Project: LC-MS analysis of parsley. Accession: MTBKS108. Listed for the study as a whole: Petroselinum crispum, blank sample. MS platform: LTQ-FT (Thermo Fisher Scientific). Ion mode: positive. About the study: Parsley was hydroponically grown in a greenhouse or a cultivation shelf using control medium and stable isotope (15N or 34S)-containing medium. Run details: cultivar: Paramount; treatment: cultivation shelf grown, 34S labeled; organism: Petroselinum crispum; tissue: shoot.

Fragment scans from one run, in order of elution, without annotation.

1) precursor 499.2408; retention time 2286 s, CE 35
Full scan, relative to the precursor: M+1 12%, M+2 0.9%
strong (>30%): 481.381 337.351
medium (5-30%): 246.903 480.264 463.256 434.223 437.295 355.038 484.766 367.283 373.187 353.307 380.205 424.474 453.040 365.235 332.382 396.255 483.287

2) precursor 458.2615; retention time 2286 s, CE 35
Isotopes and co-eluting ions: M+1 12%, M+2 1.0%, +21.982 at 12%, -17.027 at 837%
strong (>30%): 306.269 440.328 288.205
medium (5-30%): 414.389 369.248 296.271 441.518 357.376 326.064 278.210 338.203 265.175 192.110 398.302 426.176
weak (<5%): 358.281 290.140 339.321 400.389 210.011 295.234 319.069

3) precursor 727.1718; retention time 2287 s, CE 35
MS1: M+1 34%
strong (>30%): 317.129 479.105
medium (5-30%): 565.063 547.231 359.175
weak (<5%): 461.195 302.198

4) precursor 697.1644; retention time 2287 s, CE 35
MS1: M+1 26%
strong (>30%): 449.116 287.118
medium (5-30%): 535.275 665.390
weak (<5%): 534.660 679.344 329.131 431.245

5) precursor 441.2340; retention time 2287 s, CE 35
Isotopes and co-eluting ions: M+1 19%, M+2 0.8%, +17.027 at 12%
strong (>30%): 424.201
medium (5-30%): 340.092 298.114 194.154 394.032 406.043 149.038 367.916
weak (<5%): 283.146 280.216 316.272 413.454 423.484 323.653 321.931 245.149 358.311 365.150 386.056 271.928

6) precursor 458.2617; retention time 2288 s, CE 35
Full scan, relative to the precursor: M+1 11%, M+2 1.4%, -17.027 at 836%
strong (>30%): 440.265 306.135
medium (5-30%): 296.185 414.205 288.313 259.287 441.822 221.828 228.093 368.109 265.201 441.204 371.445 448.269 164.041 288.916
weak (<5%): 413.072 317.171 185.146 250.235

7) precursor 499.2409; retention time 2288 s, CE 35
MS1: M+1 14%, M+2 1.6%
strong (>30%): 481.411 437.311 455.214 482.468 398.818 435.853 365.219
medium (5-30%): 408.178 380.422 425.399 468.490 379.210 251.000 462.654 388.474 464.436

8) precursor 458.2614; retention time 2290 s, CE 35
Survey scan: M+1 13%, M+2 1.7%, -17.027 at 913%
strong (>30%): 440.287 296.026 414.375 448.783
medium (5-30%): 396.315 192.142 315.204 441.367 430.725 260.738 210.227 327.770 369.759 240.864 246.151

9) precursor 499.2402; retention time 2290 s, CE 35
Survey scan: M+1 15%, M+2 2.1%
strong (>30%): 481.247 247.221
medium (5-30%): 467.819 482.154 455.249 337.319 463.126 416.319 396.472 376.351 404.259 360.104 207.209 319.332 160.839 354.777 181.163 192.044 365.215 382.466 250.785

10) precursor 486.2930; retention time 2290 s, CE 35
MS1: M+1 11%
strong (>30%): 308.827 440.890 146.995 468.274
medium (5-30%): 413.456 335.115 278.959 238.231 442.439 426.891 438.232 355.281 349.254 469.206 305.215 412.217 286.274 422.997 336.320
weak (<5%): 317.178 337.116 408.361

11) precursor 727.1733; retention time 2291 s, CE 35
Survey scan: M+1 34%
strong (>30%): 317.130 479.117
medium (5-30%): 565.076 547.221 359.195
weak (<5%): 302.112 461.186

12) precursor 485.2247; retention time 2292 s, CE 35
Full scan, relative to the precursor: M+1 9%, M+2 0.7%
strong (>30%): 467.335 320.977
medium (5-30%): 335.165 466.234 237.106 332.984 475.724 162.990 353.297 231.173 469.954 338.975
weak (<5%): 323.397 305.228 448.753 439.721 233.121 431.019

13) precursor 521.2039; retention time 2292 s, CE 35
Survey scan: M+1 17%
strong (>30%): 345.275
medium (5-30%): 503.169 485.408
weak (<5%): 362.286 477.324 496.322 313.386 464.130 398.321 491.183

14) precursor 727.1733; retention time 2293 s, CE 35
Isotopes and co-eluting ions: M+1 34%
strong (>30%): 317.140 480.120 318.124 479.100
medium (5-30%): 566.109 481.224 319.193 565.318 359.186 548.172 567.181 360.217
weak (<5%): 549.218 462.245 710.089 302.325 361.256 711.377 547.120

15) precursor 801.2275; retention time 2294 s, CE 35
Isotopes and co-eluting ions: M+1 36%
strong (>30%): 301.097
medium (5-30%): 286.055

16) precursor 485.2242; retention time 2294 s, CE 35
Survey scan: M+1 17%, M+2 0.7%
strong (>30%): 467.314
medium (5-30%): 335.230 466.328 333.191 338.938 441.220 457.535 162.895 287.234 308.850 320.936 146.887
weak (<5%): 352.234 403.249 468.367 453.300 167.207 236.932 275.321 455.343 344.723 449.460

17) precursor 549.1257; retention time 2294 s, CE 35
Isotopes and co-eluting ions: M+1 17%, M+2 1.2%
strong (>30%): 301.114
weak (<5%): 505.218

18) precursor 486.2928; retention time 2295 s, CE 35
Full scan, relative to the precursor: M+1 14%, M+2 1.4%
strong (>30%): 308.890 468.175 146.983
medium (5-30%): 441.150 440.527 426.428 469.419 422.834 335.247 306.339 430.467 278.986 323.318 336.211 443.129 238.151 398.246 454.100 280.106 421.318
weak (<5%): 387.130 322.062

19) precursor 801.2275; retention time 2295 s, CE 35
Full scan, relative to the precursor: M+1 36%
strong (>30%): 301.143
medium (5-30%): 302.197 286.139
weak (<5%): 258.113

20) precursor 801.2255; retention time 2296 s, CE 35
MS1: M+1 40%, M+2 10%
strong (>30%): 301.079
medium (5-30%): 286.035

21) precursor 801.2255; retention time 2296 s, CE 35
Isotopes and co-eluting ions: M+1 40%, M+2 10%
strong (>30%): 301.114
medium (5-30%): 286.058 302.125

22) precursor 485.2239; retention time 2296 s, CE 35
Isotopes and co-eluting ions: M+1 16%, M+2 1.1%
strong (>30%): 467.320 441.275
medium (5-30%): 321.044 335.148 333.068 468.402 237.108 449.127 162.916 305.085 279.029 457.484 399.303 419.258 475.886 146.976 353.288 357.212 309.276
weak (<5%): 405.367 409.107 146.157

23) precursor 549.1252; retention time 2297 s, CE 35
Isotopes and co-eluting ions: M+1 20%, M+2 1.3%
strong (>30%): 301.103
weak (<5%): 505.194

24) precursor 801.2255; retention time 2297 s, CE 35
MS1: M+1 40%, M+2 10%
strong (>30%): 301.094 302.142 303.142
medium (5-30%): 286.154 287.155
weak (<5%): 288.172 258.125

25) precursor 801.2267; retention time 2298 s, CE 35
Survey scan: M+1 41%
strong (>30%): 301.105
medium (5-30%): 286.137

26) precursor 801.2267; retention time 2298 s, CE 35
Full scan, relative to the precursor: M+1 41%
strong (>30%): 301.138
medium (5-30%): 286.080 302.125
weak (<5%): 258.086

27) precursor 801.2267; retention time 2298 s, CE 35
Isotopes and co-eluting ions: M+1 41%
strong (>30%): 301.120 302.126
medium (5-30%): 303.114 286.114 287.081
weak (<5%): 258.182 288.151

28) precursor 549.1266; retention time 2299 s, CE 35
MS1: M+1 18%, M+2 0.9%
strong (>30%): 301.070
weak (<5%): 505.273

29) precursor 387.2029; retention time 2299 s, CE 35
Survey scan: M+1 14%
strong (>30%): 225.074 369.153
medium (5-30%): 207.154 177.128 329.833 267.073 343.318 327.189
weak (<5%): 355.224 368.333 364.301 378.891 310.980 313.145

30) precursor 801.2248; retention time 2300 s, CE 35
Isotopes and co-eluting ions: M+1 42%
strong (>30%): 301.139 302.143 303.185
medium (5-30%): 286.033 287.073
weak (<5%): 288.179 258.140

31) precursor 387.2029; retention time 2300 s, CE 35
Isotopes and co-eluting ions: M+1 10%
strong (>30%): 225.070 369.204
medium (5-30%): 207.076 267.143 189.010
weak (<5%): 329.822 167.162 343.210 315.823 177.131 355.324 325.363

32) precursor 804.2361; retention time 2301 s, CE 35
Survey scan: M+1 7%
strong (>30%): 301.120 302.143 303.135
medium (5-30%): 304.162 286.090 287.075 288.152

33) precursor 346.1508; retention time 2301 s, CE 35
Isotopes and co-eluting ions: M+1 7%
strong (>30%): 328.866
medium (5-30%): 166.836
weak (<5%): 327.271 162.929 292.871

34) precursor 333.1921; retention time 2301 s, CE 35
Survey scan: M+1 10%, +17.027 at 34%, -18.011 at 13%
strong (>30%): 315.145 297.099 279.211
medium (5-30%): 261.157 135.092 144.875 162.865 229.110 243.208
weak (<5%): 126.942 193.050 249.147 273.116 224.950 219.114 201.046 231.073 137.008

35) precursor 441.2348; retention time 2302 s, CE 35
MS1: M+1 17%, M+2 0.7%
strong (>30%): 423.146 308.840 279.269
medium (5-30%): 240.093 421.102 396.452 337.029 213.131 397.113 353.287 397.806 177.064 232.776 367.295 360.133 405.191 371.264

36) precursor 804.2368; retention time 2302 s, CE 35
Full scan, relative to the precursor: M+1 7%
strong (>30%): 301.121 302.135 303.151
medium (5-30%): 286.138 287.148 304.144
weak (<5%): 288.091 258.085

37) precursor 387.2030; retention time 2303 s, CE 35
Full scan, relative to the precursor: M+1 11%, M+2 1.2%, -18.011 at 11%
strong (>30%): 225.099 369.139
medium (5-30%): 207.060 267.107 177.051 326.872 315.851 167.123 343.193
weak (<5%): 351.093 213.100 189.131 330.284 306.135 307.798

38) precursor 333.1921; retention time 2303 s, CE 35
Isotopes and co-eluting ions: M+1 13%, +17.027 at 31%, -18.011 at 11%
strong (>30%): 315.089 297.149 279.165
medium (5-30%): 135.093 261.172 144.964 162.947 243.188 249.172 126.990
weak (<5%): 201.193 189.142 215.083 229.241 193.219 106.954 267.043 233.208

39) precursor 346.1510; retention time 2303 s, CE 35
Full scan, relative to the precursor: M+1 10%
strong (>30%): 328.883
medium (5-30%): 166.903
weak (<5%): 327.228 292.876 162.949

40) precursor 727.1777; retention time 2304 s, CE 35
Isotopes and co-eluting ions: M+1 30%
strong (>30%): 479.092 317.141
medium (5-30%): 565.173 359.157
weak (<5%): 547.219 302.183

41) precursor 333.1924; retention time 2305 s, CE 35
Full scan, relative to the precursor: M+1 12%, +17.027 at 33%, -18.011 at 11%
strong (>30%): 315.182 297.209 279.213
medium (5-30%): 261.161 135.071 144.880 162.921 243.060 249.078
weak (<5%): 126.921 189.050 201.146 225.166 233.168 147.095 231.102 106.985 215.085

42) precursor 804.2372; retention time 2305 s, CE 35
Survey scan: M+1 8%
strong (>30%): 301.127 302.089 303.129
medium (5-30%): 304.236 286.060 287.119
weak (<5%): 288.191 258.129

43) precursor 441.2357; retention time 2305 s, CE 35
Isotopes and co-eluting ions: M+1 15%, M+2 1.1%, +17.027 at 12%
strong (>30%): 423.261
medium (5-30%): 397.258 375.854 301.209 279.286 395.033 409.109 313.103 432.692 367.078 293.283 203.155 326.275 325.370 317.166 169.993 295.141 385.839 262.882 288.994 129.100 308.913

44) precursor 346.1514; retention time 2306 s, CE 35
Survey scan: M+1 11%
strong (>30%): 329.005
medium (5-30%): 328.258 166.882
weak (<5%): 292.958 327.167 163.029

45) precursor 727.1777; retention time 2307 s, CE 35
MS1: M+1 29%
strong (>30%): 479.090 317.125
medium (5-30%): 565.097
weak (<5%): 359.145 547.209

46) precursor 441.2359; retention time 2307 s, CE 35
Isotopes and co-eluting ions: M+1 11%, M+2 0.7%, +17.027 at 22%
strong (>30%): 423.174 397.304
medium (5-30%): 309.135 341.081 395.209 278.985 417.228 145.108 295.226 381.672 362.364 378.062 187.070 318.350 424.449 411.462 432.319 376.708 314.167

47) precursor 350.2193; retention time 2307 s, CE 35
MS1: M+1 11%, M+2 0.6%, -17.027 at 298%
strong (>30%): 333.220 314.967 332.166
medium (5-30%): 152.817 314.184 188.981 135.030 304.249 341.143 184.963 331.061
weak (<5%): 305.291 341.790 243.204 278.149 269.190 287.108 307.257 247.919 188.098 231.267 178.185

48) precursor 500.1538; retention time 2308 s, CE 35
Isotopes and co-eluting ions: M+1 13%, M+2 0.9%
strong (>30%): 354.127 308.137 482.237
medium (5-30%): 290.196 193.062 253.028 481.331 161.127 371.163 179.050 279.154 335.217 251.150
weak (<5%): 464.381 453.137 193.971 433.742 281.219

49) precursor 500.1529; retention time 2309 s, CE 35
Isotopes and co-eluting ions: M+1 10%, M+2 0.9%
strong (>30%): 308.121 354.080 482.150 193.081
medium (5-30%): 290.129 161.035 179.006 253.063 371.157 233.193 481.282 279.130 251.251 244.070
weak (<5%): 425.007 326.130 336.156 238.071 331.246

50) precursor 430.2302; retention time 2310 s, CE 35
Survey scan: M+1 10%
strong (>30%): 412.343 386.167 341.345 401.210 349.805 249.203 182.013 268.185 233.052 281.280 394.109 193.133 330.109
medium (5-30%): 253.030 399.986 387.657 177.081 306.318 385.327

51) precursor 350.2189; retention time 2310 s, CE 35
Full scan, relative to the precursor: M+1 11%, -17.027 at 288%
strong (>30%): 333.244 332.153 314.880
medium (5-30%): 152.831 135.092 189.067 314.127 269.071 304.299 340.837 306.204
weak (<5%): 274.206 303.250 261.821 243.102 215.017 184.872 233.123 287.890 287.118 243.907 266.970

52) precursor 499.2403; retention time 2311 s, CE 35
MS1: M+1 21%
strong (>30%): 481.378
medium (5-30%): 331.354 463.306 313.162 438.395 460.864 434.863 464.223 231.185 160.922 453.730 321.263 267.193 410.394 384.297 382.967 257.036 455.445 199.944 162.887

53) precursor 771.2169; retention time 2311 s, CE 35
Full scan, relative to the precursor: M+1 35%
strong (>30%): 301.095
medium (5-30%): 286.095
weak (<5%): 258.151 229.081 268.060 271.076 257.036

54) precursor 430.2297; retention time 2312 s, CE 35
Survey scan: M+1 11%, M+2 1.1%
strong (>30%): 280.847 412.101 412.950
medium (5-30%): 385.178 245.255 228.006 341.992 371.268 395.245 358.230 223.093 276.003 386.399 393.003 329.835
weak (<5%): 294.844 344.332 122.977

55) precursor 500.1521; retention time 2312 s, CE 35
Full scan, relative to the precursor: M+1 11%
strong (>30%): 308.070 354.146 193.099 482.312
medium (5-30%): 290.199 371.136 179.072 481.579 252.967 160.893 233.171 279.103 251.062
weak (<5%): 335.265 425.187 331.186

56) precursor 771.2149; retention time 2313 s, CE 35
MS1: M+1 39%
strong (>30%): 301.103
medium (5-30%): 286.085
weak (<5%): 258.183 229.061 268.068 257.065

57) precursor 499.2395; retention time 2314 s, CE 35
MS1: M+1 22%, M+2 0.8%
strong (>30%): 481.356 453.217
medium (5-30%): 482.266 455.359 417.374 480.677 399.296 288.086 479.293 331.305 322.825 485.067 489.863 416.239 451.153 337.299 212.976 403.242 368.151 298.120 464.435 412.024

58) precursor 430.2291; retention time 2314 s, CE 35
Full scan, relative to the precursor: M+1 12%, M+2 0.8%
strong (>30%): 280.807 412.674
medium (5-30%): 268.139 250.839 295.080 411.792 182.072
weak (<5%): 413.479 385.476 383.365 165.142 298.181 401.334 399.980 231.256 361.925 372.097 367.712

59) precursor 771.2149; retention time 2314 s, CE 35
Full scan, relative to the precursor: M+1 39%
strong (>30%): 301.076
medium (5-30%): 286.086 302.151 258.075
weak (<5%): 229.080 268.124 257.063 230.065

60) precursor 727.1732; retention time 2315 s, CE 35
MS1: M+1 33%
strong (>30%): 479.109 317.111
medium (5-30%): 565.084
weak (<5%): 480.176 359.229 547.190 318.212

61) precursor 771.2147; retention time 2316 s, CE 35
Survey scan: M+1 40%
strong (>30%): 301.094
medium (5-30%): 286.091
weak (<5%): 258.101 229.036 257.036 268.053

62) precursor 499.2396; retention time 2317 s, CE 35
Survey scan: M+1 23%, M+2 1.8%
strong (>30%): 481.376 335.160 455.338
medium (5-30%): 463.234 322.839 353.185 432.865 438.317 409.799 185.111 217.082 445.486 451.380 324.760 278.250 171.102 316.019 421.352 232.153 306.367 333.388
weak (<5%): 330.824

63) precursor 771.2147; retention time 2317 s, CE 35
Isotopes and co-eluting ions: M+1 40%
strong (>30%): 301.112
medium (5-30%): 286.112 302.221 258.083
weak (<5%): 229.120 268.027 257.055 230.063
